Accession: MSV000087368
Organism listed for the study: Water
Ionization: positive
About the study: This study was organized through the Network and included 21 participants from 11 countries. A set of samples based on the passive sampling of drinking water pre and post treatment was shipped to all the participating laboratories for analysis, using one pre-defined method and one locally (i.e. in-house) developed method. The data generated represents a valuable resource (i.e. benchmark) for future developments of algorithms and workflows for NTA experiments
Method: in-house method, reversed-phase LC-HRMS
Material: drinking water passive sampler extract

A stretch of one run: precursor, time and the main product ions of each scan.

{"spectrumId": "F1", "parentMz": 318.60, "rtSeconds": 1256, "mz": [93.069, 105.066, 107.083, 119.085, 133.097, 133.100, 135.077, 143.081, 145.099, 145.104, 157.095, 157.099, 159.114, 171.114, 183.113, 197.129, 197.133, 201.127], "h": [68, 61, 74, 80, 65, 64, 86, 71, 72, 62, 69, 75, 78, 75, 100, 67, 62, 75]}

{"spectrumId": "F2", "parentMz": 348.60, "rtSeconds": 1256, "mz": [107.083, 107.086, 119.083, 119.086, 121.065, 123.080, 133.099, 135.081, 143.083, 145.099, 147.079, 157.095, 157.099, 159.113, 161.095, 173.096, 187.109, 213.126], "h": [66, 64, 100, 69, 76, 65, 69, 83, 62, 72, 70, 61, 69, 62, 76, 67, 66, 66]}

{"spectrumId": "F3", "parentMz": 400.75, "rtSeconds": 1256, "mz": [105.068, 107.086, 119.083, 121.063, 121.102, 123.080, 133.097, 135.077, 147.077, 149.091, 159.116, 171.114, 175.111, 207.098, 229.118, 229.122, 385.203, 387.176], "h": [66, 64, 100, 65, 67, 89, 71, 86, 76, 64, 99, 66, 66, 69, 74, 66, 67, 87]}

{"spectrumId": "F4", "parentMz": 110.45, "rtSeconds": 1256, "mz": [51.022, 55.934, 56.941, 57.934, 58.064, 59.072, 59.928, 62.928, 65.038, 71.928, 72.935, 77.037, 79.051, 79.052, 80.048, 81.936, 91.052, 105.067], "h": [11, 100, 15, 38, 80, 26, 13, 17, 10, 10, 34, 22, 8, 8, 9, 80, 14, 7]}

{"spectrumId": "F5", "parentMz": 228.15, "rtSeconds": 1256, "mz": [55.053, 79.053, 91.053, 93.070, 105.069, 107.085, 117.067, 119.083, 128.058, 129.066, 129.069, 131.084, 133.099, 143.081, 143.085, 145.097, 145.100, 157.098], "h": [44, 44, 79, 49, 100, 52, 43, 92, 53, 50, 67, 63, 49, 58, 51, 57, 56, 44]}

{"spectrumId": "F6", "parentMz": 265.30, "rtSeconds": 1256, "mz": [91.053, 105.069, 107.085, 119.082, 119.086, 129.068, 131.082, 131.087, 133.100, 143.081, 143.085, 145.099, 145.102, 157.098, 159.114, 161.095, 169.098, 171.114], "h": [72, 100, 52, 92, 82, 58, 75, 54, 71, 72, 61, 90, 94, 81, 64, 68, 65, 82]}

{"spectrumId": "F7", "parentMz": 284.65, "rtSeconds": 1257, "mz": [105.069, 107.083, 107.086, 119.083, 119.086, 131.080, 131.085, 142.074, 143.083, 145.095, 145.100, 157.097, 157.100, 159.114, 169.100, 171.114, 173.096, 195.116], "h": [74, 61, 56, 92, 78, 58, 60, 52, 66, 56, 100, 78, 72, 75, 55, 59, 54, 54]}

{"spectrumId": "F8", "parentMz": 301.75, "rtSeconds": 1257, "mz": [105.067, 109.061, 119.082, 123.078, 131.082, 133.099, 135.077, 135.080, 143.085, 145.099, 145.102, 157.100, 159.113, 169.096, 171.114, 173.092, 175.108, 299.107], "h": [84, 55, 79, 68, 61, 100, 59, 64, 85, 67, 62, 76, 68, 59, 74, 56, 58, 73]}

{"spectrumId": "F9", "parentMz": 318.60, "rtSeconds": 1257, "mz": [107.083, 119.085, 121.097, 135.077, 143.085, 145.100, 147.115, 157.097, 157.100, 169.100, 171.116, 173.092, 175.108, 225.126, 269.154, 313.182, 315.160, 315.195], "h": [83, 100, 84, 72, 90, 72, 71, 87, 73, 65, 74, 66, 65, 69, 65, 76, 66, 66]}

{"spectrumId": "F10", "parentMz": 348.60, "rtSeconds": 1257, "mz": [105.066, 107.085, 109.064, 119.082, 119.085, 123.078, 133.097, 135.079, 145.102, 157.097, 157.100, 161.093, 171.114, 173.094, 183.113, 199.109, 209.129, 329.174], "h": [73, 100, 65, 84, 81, 79, 63, 74, 70, 78, 72, 67, 74, 76, 64, 68, 76, 64]}

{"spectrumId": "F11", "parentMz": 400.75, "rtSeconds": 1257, "mz": [107.085, 119.083, 123.078, 133.100, 135.077, 147.079, 157.098, 161.093, 173.094, 175.108, 207.088, 207.098, 243.137, 373.156, 375.174, 383.183, 387.173, 387.184], "h": [59, 67, 59, 100, 64, 63, 58, 69, 69, 61, 81, 60, 57, 65, 57, 57, 58, 59]}

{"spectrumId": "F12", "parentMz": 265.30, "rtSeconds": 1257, "mz": [105.066, 105.069, 107.085, 119.082, 119.085, 121.062, 131.082, 133.099, 143.085, 145.099, 147.081, 155.085, 157.100, 159.114, 161.093, 169.100, 171.112, 171.116], "h": [97, 96, 61, 86, 87, 58, 100, 83, 97, 87, 56, 58, 98, 69, 56, 56, 71, 65]}

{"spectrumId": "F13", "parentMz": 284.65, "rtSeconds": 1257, "mz": [105.065, 105.067, 107.086, 119.083, 121.100, 131.085, 133.099, 135.077, 143.081, 145.097, 157.098, 159.079, 159.116, 161.095, 169.098, 171.111, 171.116, 175.109], "h": [52, 76, 58, 100, 63, 79, 55, 49, 71, 86, 67, 53, 61, 51, 51, 49, 61, 47]}

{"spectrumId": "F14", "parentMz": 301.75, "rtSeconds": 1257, "mz": [105.067, 105.070, 107.083, 119.082, 119.085, 131.082, 135.079, 143.085, 145.095, 145.102, 147.113, 157.100, 157.104, 159.113, 161.091, 171.114, 183.113, 187.109], "h": [81, 69, 87, 73, 72, 66, 81, 84, 69, 83, 68, 83, 75, 87, 67, 100, 98, 84]}

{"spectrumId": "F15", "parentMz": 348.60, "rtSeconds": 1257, "mz": [105.069, 107.083, 119.083, 121.100, 123.077, 123.080, 133.099, 135.080, 145.099, 145.102, 147.077, 157.098, 159.114, 171.116, 173.094, 187.109, 197.133, 213.130], "h": [66, 83, 100, 66, 72, 91, 68, 58, 77, 63, 70, 76, 69, 69, 77, 64, 61, 58]}

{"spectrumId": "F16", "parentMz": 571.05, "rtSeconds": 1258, "mz": [513.230, 514.210, 515.210, 515.233, 517.214, 517.233, 521.241, 521.286, 523.208, 527.213, 529.188, 529.217, 541.215, 543.228, 544.253, 545.233, 553.244, 559.244], "h": [77, 58, 57, 65, 71, 61, 69, 100, 57, 67, 66, 56, 56, 56, 57, 61, 57, 71]}

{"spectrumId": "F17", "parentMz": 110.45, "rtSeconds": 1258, "mz": [51.022, 55.052, 55.934, 56.941, 57.934, 58.064, 59.073, 59.929, 62.928, 65.038, 71.928, 72.937, 77.038, 79.052, 80.046, 81.936, 91.053, 105.067], "h": [10, 8, 93, 19, 49, 100, 33, 15, 20, 12, 9, 48, 27, 11, 8, 77, 18, 10]}

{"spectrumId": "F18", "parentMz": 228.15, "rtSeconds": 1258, "mz": [79.053, 91.053, 93.068, 105.067, 107.084, 115.052, 119.083, 128.060, 129.068, 129.071, 131.082, 131.085, 133.099, 141.068, 142.076, 143.083, 145.099, 157.100], "h": [42, 74, 55, 100, 40, 38, 86, 53, 43, 42, 49, 48, 43, 41, 46, 49, 58, 42]}

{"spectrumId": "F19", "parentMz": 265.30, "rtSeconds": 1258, "mz": [105.067, 107.083, 119.083, 129.066, 131.085, 133.099, 143.081, 143.085, 145.099, 145.102, 155.085, 157.097, 157.100, 159.079, 159.114, 171.112, 171.118, 173.092], "h": [100, 64, 96, 64, 81, 67, 90, 85, 75, 70, 72, 83, 76, 58, 83, 62, 60, 56]}

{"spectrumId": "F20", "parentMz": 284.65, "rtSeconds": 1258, "mz": [105.067, 107.082, 119.083, 131.083, 133.102, 143.081, 143.085, 145.100, 145.104, 157.100, 159.079, 169.098, 171.112, 173.094, 175.109, 183.115, 225.121, 255.148], "h": [86, 71, 100, 80, 73, 70, 90, 92, 65, 96, 63, 66, 68, 90, 65, 68, 61, 83]}

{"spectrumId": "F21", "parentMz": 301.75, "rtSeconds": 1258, "mz": [105.069, 119.083, 119.086, 121.100, 133.099, 135.082, 143.081, 143.085, 145.099, 155.083, 157.097, 157.102, 159.079, 169.098, 171.114, 173.096, 189.125, 199.107], "h": [79, 99, 60, 55, 76, 55, 57, 78, 100, 63, 90, 72, 55, 60, 87, 57, 64, 58]}

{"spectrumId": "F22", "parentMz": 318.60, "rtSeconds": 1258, "mz": [105.070, 107.084, 109.064, 119.083, 131.085, 135.079, 143.083, 145.099, 147.079, 157.100, 159.077, 159.081, 159.113, 159.116, 169.104, 171.116, 173.096, 199.147], "h": [68, 67, 62, 83, 62, 61, 89, 86, 64, 100, 59, 64, 78, 64, 60, 73, 66, 59]}

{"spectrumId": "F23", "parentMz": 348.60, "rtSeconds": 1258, "mz": [105.067, 107.082, 119.085, 123.076, 133.100, 135.077, 135.080, 145.100, 157.097, 157.100, 161.095, 171.114, 173.094, 175.109, 183.115, 213.125, 213.129, 253.121], "h": [91, 89, 100, 77, 87, 81, 78, 92, 93, 88, 73, 76, 94, 74, 94, 75, 96, 76]}

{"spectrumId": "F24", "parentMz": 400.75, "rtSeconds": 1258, "mz": [105.069, 107.086, 119.083, 121.100, 135.079, 143.085, 149.093, 157.097, 161.091, 161.095, 171.116, 173.094, 183.119, 215.104, 373.194, 383.183, 387.173, 389.189], "h": [88, 73, 79, 84, 78, 75, 76, 73, 72, 100, 76, 74, 78, 79, 74, 76, 84, 76]}

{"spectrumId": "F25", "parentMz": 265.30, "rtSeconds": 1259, "mz": [105.067, 119.085, 131.082, 131.087, 133.097, 133.100, 143.080, 143.085, 145.100, 145.104, 155.081, 157.098, 157.102, 159.116, 171.112, 171.116, 173.094, 187.113], "h": [71, 80, 67, 51, 58, 79, 47, 84, 91, 56, 50, 100, 56, 60, 50, 68, 51, 48]}

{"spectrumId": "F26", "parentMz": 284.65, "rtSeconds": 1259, "mz": [91.053, 105.069, 107.083, 117.067, 117.070, 119.082, 119.085, 121.099, 131.083, 133.100, 135.077, 143.081, 145.100, 157.098, 169.096, 171.116, 173.096, 187.113], "h": [35, 70, 40, 34, 38, 100, 59, 36, 50, 53, 41, 42, 71, 54, 35, 58, 44, 37]}

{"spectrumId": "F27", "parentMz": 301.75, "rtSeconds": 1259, "mz": [105.069, 119.083, 131.083, 135.077, 143.083, 145.097, 145.102, 155.083, 157.098, 159.116, 161.095, 169.098, 171.114, 173.094, 197.129, 201.087, 213.125, 213.131], "h": [54, 68, 64, 58, 63, 64, 100, 50, 62, 56, 53, 60, 66, 50, 51, 51, 49, 49]}

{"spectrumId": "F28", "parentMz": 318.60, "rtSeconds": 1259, "mz": [105.066, 119.083, 119.086, 131.083, 133.102, 143.083, 145.100, 147.079, 157.098, 171.116, 173.094, 175.109, 183.115, 185.094, 241.120, 315.157, 315.162, 315.200], "h": [64, 92, 67, 69, 72, 70, 100, 61, 75, 63, 67, 77, 70, 78, 63, 76, 89, 77]}

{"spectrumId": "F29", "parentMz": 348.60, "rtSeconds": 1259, "mz": [107.083, 109.064, 119.083, 121.099, 131.085, 133.099, 135.080, 143.081, 145.099, 157.098, 157.102, 161.093, 171.114, 173.096, 183.115, 199.107, 199.111, 255.135], "h": [71, 50, 100, 59, 62, 58, 66, 62, 48, 76, 58, 55, 58, 67, 49, 57, 49, 51]}

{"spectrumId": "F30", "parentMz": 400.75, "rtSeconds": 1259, "mz": [107.083, 119.085, 121.100, 123.080, 135.080, 145.100, 149.093, 161.095, 171.114, 175.109, 189.088, 203.105, 241.125, 375.182, 381.171, 385.162, 385.200, 391.161], "h": [70, 79, 73, 69, 67, 71, 68, 65, 66, 65, 69, 62, 64, 68, 69, 86, 100, 62]}

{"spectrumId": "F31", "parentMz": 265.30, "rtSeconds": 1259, "mz": [91.052, 105.069, 107.085, 119.083, 129.068, 131.085, 133.099, 142.076, 143.083, 145.100, 157.098, 157.102, 159.114, 159.118, 169.098, 171.112, 171.116, 173.094], "h": [58, 100, 46, 95, 47, 73, 56, 46, 81, 73, 91, 74, 57, 53, 60, 57, 50, 53]}

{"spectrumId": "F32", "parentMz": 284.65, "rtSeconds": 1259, "mz": [105.066, 105.070, 107.085, 119.082, 119.086, 131.082, 133.099, 143.081, 143.086, 145.097, 145.100, 157.098, 157.102, 159.083, 159.114, 161.093, 169.098, 171.114], "h": [73, 78, 66, 100, 61, 80, 64, 75, 58, 73, 99, 97, 79, 55, 77, 59, 56, 76]}

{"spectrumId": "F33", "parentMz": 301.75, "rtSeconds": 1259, "mz": [105.066, 105.069, 107.085, 119.085, 121.099, 123.078, 133.099, 143.085, 145.100, 157.097, 157.100, 159.079, 159.113, 161.097, 171.112, 173.094, 175.109, 183.115], "h": [71, 81, 62, 100, 62, 74, 60, 71, 72, 83, 66, 83, 59, 63, 59, 81, 62, 62]}

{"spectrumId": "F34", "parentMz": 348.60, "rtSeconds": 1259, "mz": [107.083, 119.082, 119.085, 121.102, 131.084, 133.099, 135.079, 145.097, 149.095, 157.097, 157.102, 159.077, 159.114, 161.093, 171.116, 175.109, 187.109, 199.111], "h": [75, 86, 91, 69, 95, 70, 85, 71, 70, 86, 72, 75, 92, 80, 81, 76, 100, 78]}

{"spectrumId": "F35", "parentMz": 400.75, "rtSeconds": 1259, "mz": [107.083, 119.085, 121.099, 123.080, 133.100, 135.079, 145.099, 149.093, 157.097, 161.093, 373.159, 375.168, 375.179, 375.187, 383.175, 383.183, 387.181, 389.187], "h": [77, 96, 91, 83, 75, 87, 81, 87, 92, 100, 82, 84, 82, 91, 83, 82, 86, 83]}

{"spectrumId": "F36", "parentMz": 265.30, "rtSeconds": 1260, "mz": [105.070, 107.086, 119.082, 119.085, 128.058, 131.085, 133.100, 143.085, 145.100, 155.085, 157.098, 157.102, 159.111, 159.116, 169.098, 171.114, 173.096, 183.117], "h": [78, 58, 82, 100, 54, 67, 63, 78, 59, 52, 94, 67, 71, 57, 66, 77, 57, 51]}

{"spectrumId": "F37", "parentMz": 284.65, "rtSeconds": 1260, "mz": [91.052, 105.069, 107.083, 119.082, 119.085, 131.085, 133.097, 133.100, 143.085, 145.100, 147.079, 157.100, 157.104, 159.075, 171.114, 183.115, 185.098, 187.111], "h": [55, 82, 88, 79, 74, 60, 55, 99, 76, 100, 66, 79, 53, 58, 70, 61, 52, 58]}

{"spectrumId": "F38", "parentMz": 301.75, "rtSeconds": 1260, "mz": [105.069, 107.085, 119.083, 129.066, 131.084, 135.080, 143.083, 145.102, 157.097, 157.100, 157.104, 159.114, 181.099, 183.115, 187.111, 197.127, 199.107, 299.166], "h": [94, 88, 100, 65, 68, 62, 91, 71, 93, 94, 65, 66, 62, 66, 66, 64, 65, 62]}

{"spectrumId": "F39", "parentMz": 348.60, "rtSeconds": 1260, "mz": [105.067, 107.082, 119.085, 121.099, 123.077, 133.100, 135.076, 135.079, 143.083, 145.100, 157.098, 159.114, 161.093, 171.112, 171.116, 173.092, 175.108, 329.174], "h": [77, 67, 100, 67, 82, 72, 65, 79, 77, 68, 94, 69, 69, 66, 67, 68, 69, 73]}

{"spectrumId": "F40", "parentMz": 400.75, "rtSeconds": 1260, "mz": [107.083, 119.085, 133.097, 135.079, 145.100, 147.077, 151.073, 157.098, 161.093, 171.114, 175.106, 175.109, 183.115, 189.092, 373.172, 375.174, 375.182, 385.162], "h": [89, 91, 100, 93, 75, 80, 71, 70, 79, 70, 73, 68, 69, 70, 70, 81, 72, 73]}

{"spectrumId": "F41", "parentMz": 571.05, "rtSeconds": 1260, "mz": [179.110, 179.113, 179.119, 205.135, 231.146, 231.154, 485.308, 485.314, 485.327, 486.311, 521.264, 521.280, 521.296, 522.286, 522.303, 523.272, 523.285, 543.258], "h": [21, 34, 34, 22, 29, 21, 82, 80, 23, 34, 30, 75, 100, 32, 27, 40, 34, 26]}

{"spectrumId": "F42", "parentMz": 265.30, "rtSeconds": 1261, "mz": [105.067, 105.070, 119.085, 119.088, 129.068, 131.082, 131.085, 133.100, 143.083, 145.100, 155.083, 157.098, 157.102, 161.097, 169.098, 171.114, 173.096, 185.130], "h": [97, 82, 100, 74, 65, 65, 80, 70, 78, 81, 61, 100, 85, 70, 63, 70, 74, 63]}

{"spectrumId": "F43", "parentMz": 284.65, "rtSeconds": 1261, "mz": [91.053, 105.069, 105.072, 107.084, 119.083, 123.080, 131.083, 131.087, 133.100, 135.080, 143.083, 143.086, 145.098, 145.102, 157.098, 159.118, 169.100, 171.114], "h": [70, 68, 52, 61, 100, 54, 77, 52, 62, 47, 57, 67, 78, 59, 79, 54, 66, 64]}

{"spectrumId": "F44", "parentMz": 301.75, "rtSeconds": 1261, "mz": [105.067, 105.070, 119.080, 119.083, 123.080, 133.099, 143.081, 145.095, 157.098, 157.104, 159.079, 159.111, 161.095, 169.098, 183.115, 187.111, 199.111, 299.163], "h": [48, 51, 47, 100, 47, 56, 69, 45, 53, 52, 45, 46, 52, 54, 69, 49, 51, 60]}

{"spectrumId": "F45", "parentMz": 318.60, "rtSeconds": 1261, "mz": [105.067, 107.083, 119.082, 119.085, 131.082, 133.099, 135.077, 143.081, 145.098, 157.097, 157.100, 161.091, 161.095, 169.098, 183.113, 313.179, 313.186, 315.160], "h": [79, 72, 100, 97, 60, 74, 63, 63, 70, 61, 79, 61, 70, 63, 69, 66, 63, 62]}

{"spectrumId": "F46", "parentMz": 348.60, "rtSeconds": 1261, "mz": [105.067, 105.070, 107.082, 109.099, 119.083, 121.063, 133.099, 135.079, 145.097, 145.100, 147.079, 147.116, 149.091, 157.098, 173.098, 175.109, 199.111, 331.189], "h": [81, 71, 86, 74, 100, 71, 83, 94, 79, 96, 70, 72, 70, 87, 85, 73, 74, 73]}

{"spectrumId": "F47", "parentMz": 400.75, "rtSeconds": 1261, "mz": [109.062, 119.082, 121.100, 123.076, 133.099, 135.079, 145.100, 157.098, 161.093, 173.092, 187.109, 373.175, 375.181, 379.184, 385.164, 385.173, 385.200, 387.189], "h": [77, 82, 74, 95, 81, 99, 86, 73, 100, 82, 81, 72, 87, 80, 76, 84, 78, 70]}

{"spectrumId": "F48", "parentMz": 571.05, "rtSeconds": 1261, "mz": [179.117, 205.133, 231.143, 231.148, 485.308, 485.326, 486.314, 513.211, 517.204, 521.257, 521.266, 521.286, 521.292, 522.283, 522.296, 523.272, 523.278, 523.294], "h": [47, 19, 19, 21, 83, 32, 26, 18, 22, 26, 29, 100, 75, 29, 23, 29, 27, 31]}

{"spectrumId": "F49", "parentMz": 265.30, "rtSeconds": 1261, "mz": [105.069, 105.072, 107.083, 119.082, 119.086, 129.068, 131.082, 133.099, 142.074, 143.083, 145.098, 145.104, 155.081, 157.098, 159.114, 169.100, 171.116, 173.096], "h": [100, 64, 62, 66, 65, 56, 55, 50, 52, 80, 97, 64, 60, 96, 63, 62, 78, 50]}

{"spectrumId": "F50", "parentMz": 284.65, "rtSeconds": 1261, "mz": [91.052, 105.066, 105.069, 107.084, 119.082, 119.086, 123.080, 131.082, 133.099, 143.085, 145.100, 157.098, 157.102, 159.118, 171.114, 171.118, 187.111, 201.125], "h": [75, 70, 88, 75, 100, 78, 81, 82, 77, 72, 91, 75, 78, 73, 71, 72, 69, 74]}

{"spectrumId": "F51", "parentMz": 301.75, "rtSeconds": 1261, "mz": [55.054, 105.069, 119.083, 119.086, 129.069, 143.081, 143.085, 145.097, 155.083, 157.098, 159.114, 169.096, 171.114, 171.118, 173.096, 195.110, 201.125, 213.125], "h": [56, 63, 70, 58, 55, 60, 54, 100, 53, 76, 54, 53, 66, 55, 60, 60, 54, 54]}

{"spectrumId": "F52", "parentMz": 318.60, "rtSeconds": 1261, "mz": [105.069, 107.083, 119.083, 131.083, 133.097, 135.079, 143.086, 145.100, 157.098, 169.098, 173.094, 183.117, 197.092, 197.131, 201.123, 211.111, 271.171, 315.157], "h": [75, 82, 100, 69, 75, 63, 69, 64, 83, 60, 58, 64, 67, 65, 59, 74, 71, 58]}

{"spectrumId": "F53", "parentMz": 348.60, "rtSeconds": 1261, "mz": [105.069, 107.083, 109.063, 119.083, 121.099, 123.078, 133.100, 135.079, 145.098, 145.102, 147.080, 157.100, 159.113, 161.097, 163.074, 175.113, 183.115, 199.109], "h": [59, 64, 70, 100, 57, 70, 74, 68, 81, 77, 70, 81, 71, 69, 57, 60, 60, 58]}

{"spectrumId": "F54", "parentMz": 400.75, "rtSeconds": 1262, "mz": [107.083, 119.082, 119.086, 123.078, 133.104, 135.080, 137.095, 145.100, 147.080, 159.079, 161.093, 173.096, 187.111, 373.188, 377.175, 383.175, 389.195, 399.173], "h": [87, 76, 70, 72, 70, 100, 85, 88, 75, 89, 77, 78, 76, 74, 72, 71, 75, 74]}

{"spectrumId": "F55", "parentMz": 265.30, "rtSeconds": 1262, "mz": [105.067, 107.082, 107.084, 119.083, 129.069, 131.082, 131.087, 133.099, 143.085, 145.097, 155.083, 157.102, 159.114, 171.114, 171.118, 173.131, 183.117, 185.094], "h": [99, 59, 72, 94, 73, 79, 58, 68, 99, 90, 64, 100, 68, 72, 65, 59, 69, 71]}

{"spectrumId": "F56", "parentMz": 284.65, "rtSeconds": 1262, "mz": [91.052, 105.069, 107.082, 107.084, 119.083, 129.068, 131.083, 133.097, 143.083, 145.100, 149.093, 157.098, 157.102, 159.114, 169.098, 171.114, 175.111, 185.094], "h": [67, 88, 73, 59, 100, 65, 73, 67, 69, 86, 57, 74, 76, 60, 55, 69, 58, 53]}

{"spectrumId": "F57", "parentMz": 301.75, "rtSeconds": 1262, "mz": [105.069, 107.083, 119.082, 119.086, 123.078, 133.100, 143.083, 145.098, 145.102, 147.079, 157.097, 159.113, 159.116, 169.098, 171.114, 185.132, 187.109, 241.120], "h": [95, 53, 100, 71, 53, 80, 78, 82, 64, 73, 78, 57, 55, 69, 56, 52, 53, 54]}

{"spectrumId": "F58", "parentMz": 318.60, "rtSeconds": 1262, "mz": [105.069, 107.083, 109.063, 119.082, 119.086, 123.078, 133.100, 135.079, 143.085, 157.098, 159.114, 169.098, 171.112, 171.118, 173.092, 195.112, 213.127, 241.157], "h": [76, 85, 67, 89, 85, 83, 72, 66, 95, 100, 76, 66, 65, 81, 66, 76, 74, 65]}

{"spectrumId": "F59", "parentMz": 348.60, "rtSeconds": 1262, "mz": [105.069, 119.085, 135.080, 145.093, 145.098, 145.102, 157.098, 159.114, 161.093, 161.097, 171.116, 173.094, 183.115, 187.107, 187.111, 201.125, 211.109, 331.151], "h": [76, 100, 76, 68, 91, 68, 72, 70, 70, 68, 66, 66, 76, 75, 66, 69, 71, 66]}

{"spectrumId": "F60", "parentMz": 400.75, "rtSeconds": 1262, "mz": [105.069, 107.083, 119.082, 119.085, 121.100, 145.098, 149.093, 157.100, 159.114, 161.095, 171.116, 173.094, 199.111, 373.169, 375.165, 375.184, 375.203, 383.186], "h": [67, 71, 73, 100, 79, 77, 70, 69, 73, 75, 75, 69, 72, 85, 67, 77, 74, 80]}

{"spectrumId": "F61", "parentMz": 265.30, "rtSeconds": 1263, "mz": [93.067, 105.067, 107.082, 107.084, 119.083, 129.071, 131.083, 133.097, 143.083, 145.098, 155.083, 157.097, 157.100, 159.113, 159.118, 169.098, 171.114, 173.094], "h": [60, 86, 57, 60, 100, 58, 65, 62, 87, 88, 63, 93, 89, 76, 53, 91, 84, 67]}

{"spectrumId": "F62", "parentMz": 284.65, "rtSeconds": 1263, "mz": [105.065, 105.067, 105.070, 107.084, 119.082, 119.085, 121.099, 131.087, 133.099, 143.081, 145.100, 157.098, 159.113, 171.112, 173.096, 173.131, 189.090, 227.137], "h": [84, 77, 75, 76, 89, 82, 75, 78, 88, 86, 82, 100, 72, 76, 78, 70, 86, 78]}

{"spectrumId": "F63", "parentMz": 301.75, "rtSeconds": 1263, "mz": [105.067, 107.083, 119.083, 131.082, 133.099, 135.077, 145.097, 145.102, 147.077, 157.100, 159.113, 159.116, 169.100, 171.114, 173.096, 197.129, 225.130, 255.137], "h": [86, 93, 95, 64, 67, 63, 84, 69, 73, 100, 79, 70, 69, 94, 68, 90, 72, 65]}

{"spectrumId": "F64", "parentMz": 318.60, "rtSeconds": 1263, "mz": [105.067, 107.082, 109.063, 119.082, 119.085, 143.081, 145.098, 145.102, 147.079, 157.097, 157.102, 159.079, 161.095, 169.098, 171.114, 173.092, 183.113, 253.156], "h": [70, 60, 67, 79, 70, 66, 100, 83, 60, 67, 77, 60, 67, 86, 68, 63, 63, 67]}

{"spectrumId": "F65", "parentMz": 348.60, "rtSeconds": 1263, "mz": [105.067, 119.083, 119.086, 131.083, 133.100, 135.080, 143.083, 145.100, 147.080, 149.095, 157.098, 159.077, 159.113, 161.095, 171.114, 173.094, 175.109, 199.111], "h": [68, 86, 67, 84, 70, 67, 100, 67, 61, 64, 75, 66, 70, 61, 64, 79, 64, 63]}

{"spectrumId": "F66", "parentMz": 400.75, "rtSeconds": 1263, "mz": [107.082, 119.082, 119.085, 121.062, 123.080, 135.077, 145.102, 157.100, 161.093, 173.096, 213.125, 373.161, 373.207, 375.171, 375.179, 375.184, 387.184, 389.195], "h": [73, 78, 82, 72, 81, 73, 100, 78, 77, 83, 80, 76, 95, 82, 75, 85, 73, 92]}

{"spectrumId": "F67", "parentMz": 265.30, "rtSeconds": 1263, "mz": [91.053, 105.069, 107.084, 119.083, 131.085, 133.100, 143.085, 145.099, 155.083, 157.097, 157.100, 159.111, 159.116, 169.100, 169.104, 171.116, 183.113, 187.111], "h": [52, 82, 58, 90, 65, 50, 100, 75, 55, 74, 78, 54, 55, 52, 47, 63, 53, 52]}

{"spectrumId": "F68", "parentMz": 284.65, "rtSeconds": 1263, "mz": [91.052, 105.069, 107.083, 119.085, 121.099, 131.080, 131.085, 133.099, 135.077, 143.081, 143.085, 145.099, 157.098, 161.095, 171.112, 171.116, 173.096, 227.140], "h": [62, 81, 70, 82, 75, 67, 65, 75, 69, 72, 60, 93, 100, 67, 63, 55, 56, 59]}

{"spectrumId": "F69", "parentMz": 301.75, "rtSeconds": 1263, "mz": [105.069, 107.084, 119.085, 131.082, 131.085, 133.097, 133.100, 135.077, 143.081, 145.099, 145.102, 147.077, 157.098, 159.111, 161.091, 171.116, 173.092, 211.111], "h": [80, 74, 86, 84, 69, 88, 68, 70, 64, 84, 90, 66, 100, 71, 65, 66, 86, 71]}

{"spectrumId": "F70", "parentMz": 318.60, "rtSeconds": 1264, "mz": [105.070, 119.085, 121.099, 123.078, 131.083, 133.102, 135.077, 145.100, 157.097, 157.102, 159.116, 161.093, 171.112, 171.116, 187.111, 199.107, 313.179, 315.190], "h": [73, 69, 69, 65, 74, 71, 65, 99, 94, 100, 69, 63, 79, 77, 68, 63, 68, 78]}

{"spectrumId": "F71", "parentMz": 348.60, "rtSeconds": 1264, "mz": [105.067, 107.084, 119.083, 123.078, 133.099, 143.083, 145.097, 145.100, 149.093, 157.098, 159.116, 161.093, 169.100, 171.114, 187.111, 189.090, 197.094, 255.135], "h": [69, 62, 100, 87, 74, 62, 76, 65, 66, 70, 77, 84, 61, 78, 72, 63, 67, 64]}

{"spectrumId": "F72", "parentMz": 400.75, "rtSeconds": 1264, "mz": [119.082, 121.100, 133.100, 133.104, 135.079, 157.100, 161.095, 199.111, 373.167, 373.205, 375.184, 377.199, 381.199, 385.131, 387.176, 387.214, 391.180, 397.201], "h": [75, 95, 100, 69, 85, 67, 82, 70, 69, 67, 72, 67, 76, 68, 83, 76, 81, 75]}

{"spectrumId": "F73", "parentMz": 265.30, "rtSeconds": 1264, "mz": [105.069, 107.083, 119.083, 119.086, 129.066, 131.083, 133.097, 142.076, 143.081, 143.085, 145.095, 145.100, 155.085, 156.092, 157.098, 171.114, 173.094, 183.115], "h": [98, 64, 94, 77, 60, 85, 66, 59, 73, 79, 68, 92, 60, 74, 100, 62, 57, 65]}

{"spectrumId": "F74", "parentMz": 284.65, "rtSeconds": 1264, "mz": [105.066, 105.069, 119.083, 119.088, 129.069, 131.083, 132.063, 133.100, 143.083, 145.095, 145.099, 147.077, 157.100, 159.116, 171.120, 175.108, 227.140, 227.144], "h": [63, 73, 100, 61, 60, 80, 57, 79, 79, 70, 98, 82, 93, 71, 61, 55, 55, 62]}
